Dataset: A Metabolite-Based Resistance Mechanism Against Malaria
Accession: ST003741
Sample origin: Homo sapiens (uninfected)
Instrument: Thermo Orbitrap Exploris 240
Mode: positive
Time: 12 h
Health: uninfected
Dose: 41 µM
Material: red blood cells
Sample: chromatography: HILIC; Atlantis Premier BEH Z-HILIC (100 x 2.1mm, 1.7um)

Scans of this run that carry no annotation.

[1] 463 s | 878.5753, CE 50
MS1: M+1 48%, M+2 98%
S (over 30%)	122.9245,206.8858,290.8471

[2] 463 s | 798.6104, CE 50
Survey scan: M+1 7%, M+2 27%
S (over 30%)	122.9245,124.9224,208.8839
M (10 to 30%)	206.8860,292.8455,290.8479
W (up to 10%)	148.9472

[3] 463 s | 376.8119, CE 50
S (over 30%)	122.9244,124.9226
M (10 to 30%)	208.8847
W (up to 10%)	319.3326

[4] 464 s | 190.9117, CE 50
S (over 30%)	70.1310,104.8409

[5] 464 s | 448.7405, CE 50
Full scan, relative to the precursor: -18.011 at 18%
S (over 30%)	112.8956,87.8444,160.3896,79.8026,76.1456,102.0227,76.2674,93.8753,87.8519

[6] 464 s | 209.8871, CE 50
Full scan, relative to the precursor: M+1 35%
S (over 30%)	173.7197,194.0981,79.4528,50.7187,161.5686

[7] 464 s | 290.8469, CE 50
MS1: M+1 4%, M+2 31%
S (over 30%)	122.9245

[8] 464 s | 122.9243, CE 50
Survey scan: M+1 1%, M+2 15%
S (over 30%)	122.9246
M (10 to 30%)	42.7415

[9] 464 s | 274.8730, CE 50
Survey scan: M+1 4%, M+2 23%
S (over 30%)	122.9249,83.0674,195.0013,104.8535

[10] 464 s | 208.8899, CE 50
S (over 30%)	124.9225,122.9243
W (up to 10%)	48.9093,59.0370

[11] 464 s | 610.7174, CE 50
S (over 30%)	122.9246,162.3051
M (10 to 30%)	67.1934,77.9511,90.7658

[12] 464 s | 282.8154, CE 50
S (over 30%)	114.8930,237.4053,155.5878,187.3132,92.9217,54.4627,57.3891,75.5093,86.0983

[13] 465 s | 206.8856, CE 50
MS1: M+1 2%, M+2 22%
S (over 30%)	122.9244

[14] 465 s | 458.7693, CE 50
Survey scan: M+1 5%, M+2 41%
S (over 30%)	122.9245
M (10 to 30%)	206.8858

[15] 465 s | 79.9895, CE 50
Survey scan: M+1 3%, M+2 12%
S (over 30%)	41.0103,55.5025,41.6423

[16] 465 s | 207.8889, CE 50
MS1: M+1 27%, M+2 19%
S (over 30%)	123.9282,160.2787,122.9244,147.2806

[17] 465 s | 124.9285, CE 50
S (over 30%)	40.9612

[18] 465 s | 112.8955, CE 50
S (over 30%)	112.8960,70.0649,103.0867,57.9928,40.9167,57.0120

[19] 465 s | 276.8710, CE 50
S (over 30%)	131.1695,132.0269,223.0513,76.4050,60.6780,84.4136

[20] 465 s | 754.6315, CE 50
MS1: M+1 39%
S (over 30%)	242.6081,112.8530,111.0797

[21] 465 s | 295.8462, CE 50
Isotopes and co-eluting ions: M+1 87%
S (over 30%)	101.2979,57.0424,107.3449,150.8466

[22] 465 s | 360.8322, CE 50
S (over 30%)	85.7714,138.6383

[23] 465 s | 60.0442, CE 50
S (over 30%)	60.0443,43.0178
W (up to 10%)	42.0338,46.1823,55.2767,46.7571

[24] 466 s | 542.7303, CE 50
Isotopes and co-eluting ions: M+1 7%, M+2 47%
S (over 30%)	122.9244,206.8857

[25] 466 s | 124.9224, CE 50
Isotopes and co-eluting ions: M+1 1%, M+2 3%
S (over 30%)	40.9612

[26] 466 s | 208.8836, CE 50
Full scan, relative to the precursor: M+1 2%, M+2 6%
S (over 30%)	124.9224,122.9245
W (up to 10%)	121.4730,85.5714,141.7919,132.4262,56.4845,101.3684,59.2316,49.1546

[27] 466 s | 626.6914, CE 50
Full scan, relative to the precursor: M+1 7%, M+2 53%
S (over 30%)	122.9244,206.8858
W (up to 10%)	290.8492

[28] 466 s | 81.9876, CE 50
S (over 30%)	40.9612
W (up to 10%)	41.6018,63.3521,67.2299,64.5885,53.3855

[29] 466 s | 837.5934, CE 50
S (over 30%)	122.9251,206.8873,738.3087
M (10 to 30%)	456.2556,120.0432,168.1679

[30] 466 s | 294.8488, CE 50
S (over 30%)	124.9223
M (10 to 30%)	122.9248,126.9211,70.9265
W (up to 10%)	222.9073,50.0295,61.0249

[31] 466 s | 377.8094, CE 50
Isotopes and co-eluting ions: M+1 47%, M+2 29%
S (over 30%)	296.8891,64.0364,59.9125,166.9886

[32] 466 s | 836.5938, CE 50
S (over 30%)	122.9245,290.8483,802.2498,318.0070

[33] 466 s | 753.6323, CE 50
S (over 30%)	273.7501,111.8552

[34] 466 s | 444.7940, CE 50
S (over 30%)	313.4955,179.6161,137.7049

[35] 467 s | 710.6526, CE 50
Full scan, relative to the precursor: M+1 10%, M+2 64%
S (over 30%)	122.9245,206.8858
M (10 to 30%)	290.8465
W (up to 10%)	206.9093

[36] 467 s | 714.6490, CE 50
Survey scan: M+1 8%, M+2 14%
S (over 30%)	122.9244,124.9232,208.8838,206.8872
M (10 to 30%)	454.7531,434.4716,523.1346,293.7229

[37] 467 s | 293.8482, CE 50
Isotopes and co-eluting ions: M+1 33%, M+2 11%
S (over 30%)	124.9232,122.9249,83.3045,133.8141,230.3556,56.8857,143.2918,86.9757

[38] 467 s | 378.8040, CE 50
S (over 30%)	77.4857,84.5878,300.2877,53.0078,261.7044

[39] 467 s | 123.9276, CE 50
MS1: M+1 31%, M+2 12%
S (over 30%)	67.0648,48.9735,55.3873

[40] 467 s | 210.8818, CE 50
S (over 30%)	94.1501,115.3886,63.8402,52.6265
